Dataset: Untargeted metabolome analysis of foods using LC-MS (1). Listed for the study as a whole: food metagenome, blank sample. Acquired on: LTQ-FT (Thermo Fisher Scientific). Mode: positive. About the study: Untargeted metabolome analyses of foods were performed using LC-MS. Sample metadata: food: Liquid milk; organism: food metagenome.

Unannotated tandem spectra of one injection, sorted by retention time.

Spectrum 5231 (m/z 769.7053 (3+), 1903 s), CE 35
over 20% at m/z 1965.6218 1081.7075 810.2318 1988.8279 1983.9446 1081.0680 1993.8157 1045.7291 1992.6434 1002.3964 1961.4825 623.3843 715.1908 1989.8531 1977.0398 1999.9846.
5 to 20% at m/z 1885.4626 1920.1017 1957.0378 758.2327 1904.3014 689.4446 1072.6837 1929.2906 966.7324 691.4534 1960.5525 1969.5751.

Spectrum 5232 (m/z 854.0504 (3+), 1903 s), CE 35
over 20% at m/z 822.0812 816.2297 1943.6525.
5 to 20% at m/z 1983.1324 842.7733 1981.6669 728.7144 843.6188 1150.9304 743.8942.
up to 5% at m/z 817.0703 735.2676 810.5716 1208.0665 1944.4500 977.4759.

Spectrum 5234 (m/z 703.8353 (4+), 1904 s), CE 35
over 20% at m/z 1989.8816 1957.3708 1998.8387 1962.9540 1984.6449.
5 to 20% at m/z 987.4688 1918.2473 895.8613 1981.9662 1987.5131 1980.4364 1844.6754 1999.8051 1982.6617 988.2822 1934.4060.
up to 5% at m/z 1946.9698 1959.6257 943.5333 1863.4318.

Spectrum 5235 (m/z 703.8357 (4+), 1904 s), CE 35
over 20% at m/z 1991.8840 987.2049 895.8535 1956.1754 988.0874 1960.8168.
5 to 20% at m/z 690.8878 741.4379 1989.5667 1036.9045 1990.2308 890.1768 1755.9508 724.0376 943.5103 1917.0784 1998.6727 727.9117 977.9758 1972.4694 791.9401 715.2488 684.5315 1961.7714 627.5903 1922.9301 1942.2551 1774.4413.

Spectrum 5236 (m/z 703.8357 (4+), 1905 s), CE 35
over 20% at m/z 1921.7479 987.2984 1956.4545 1922.3905.
5 to 20% at m/z 1995.9806 1926.9008 895.7341 1946.6852 1944.5284 1943.2147 943.7689 1967.9242 1952.7566 896.5615 1984.1041 988.1790 1924.3573 1957.5414 1982.3054 691.3594 780.7254 1868.6766 1972.2565 669.2624 1744.4117 837.7872 695.2062 1999.0062.

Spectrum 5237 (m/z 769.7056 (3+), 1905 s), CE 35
over 20% at m/z 1982.7113 1081.3623 1973.2245 1926.1653 1999.3699 1956.0316 1957.7831 810.1571 1991.7250 1987.5491 1993.8617 1045.9700 1977.5105 1998.1232 1936.5858 715.2127.
5 to 20% at m/z 1988.4745 1082.2068 1002.2126 1981.2023 1887.4733 1969.9674 623.3958 689.4583 1965.4930 1895.7626 691.7427 1972.5233.

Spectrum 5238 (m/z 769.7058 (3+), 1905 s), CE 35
over 20% at m/z 1984.9318.
5 to 20% at m/z 1081.2642 1977.3947 810.1131 1987.2819.
up to 5% at m/z 1927.3795 1045.7559 715.1793 1976.4481.

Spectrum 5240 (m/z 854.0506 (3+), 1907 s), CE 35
over 20% at m/z 821.7915 815.9474.
5 to 20% at m/z 1937.0535 1890.9329 1959.3723 1980.4958 842.7443 1968.4752 1994.9388 1983.3634 977.5268 965.1877 1951.9777 792.4962 1207.7870.

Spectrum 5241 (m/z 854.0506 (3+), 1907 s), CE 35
over 20% at m/z 821.6454 815.8743.
5 to 20% at m/z 1994.4495 977.5977 1987.5765 1998.4963 842.6212 743.6053 1970.1173 1150.2023 792.4681 1216.7588.
up to 5% at m/z 1208.0011 679.5450 810.1961.

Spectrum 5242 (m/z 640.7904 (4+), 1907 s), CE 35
over 20% at m/z 632.4456 1892.0160 1948.4032 628.2469 599.5197 562.6644.
5 to 20% at m/z 1974.4626 608.3104 1999.5691 612.1567 767.8207 1992.5876 556.9692 747.4866 805.8555 528.8948 1993.7318 728.7320 1932.5428 876.5698 1998.7743 1860.4650 799.8183 486.0768 664.5577 792.8663 605.6081 977.3235.

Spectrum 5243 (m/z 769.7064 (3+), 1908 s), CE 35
over 20% at m/z 1981.0031 1990.8484 1977.2858 1971.5431 1814.2399 1955.2455 1081.3196 1986.7445.
5 to 20% at m/z 1998.2297 810.6270 809.9090 1959.0328 1996.3503 1989.6945 1908.3649 1993.9728 1999.9821 715.3370 1815.6844 1988.2386 1966.5706 1953.2213 1002.0734 1884.3616 1912.8319 1046.3743 689.3658 1965.1887.

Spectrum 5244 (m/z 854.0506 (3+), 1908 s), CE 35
over 20% at m/z 822.3132 816.4925.
5 to 20% at m/z 843.2606 1952.3871 823.3188 1208.6877 1087.1522 1151.6396.
up to 5% at m/z 744.2512 965.7290 978.4932 1199.8386.
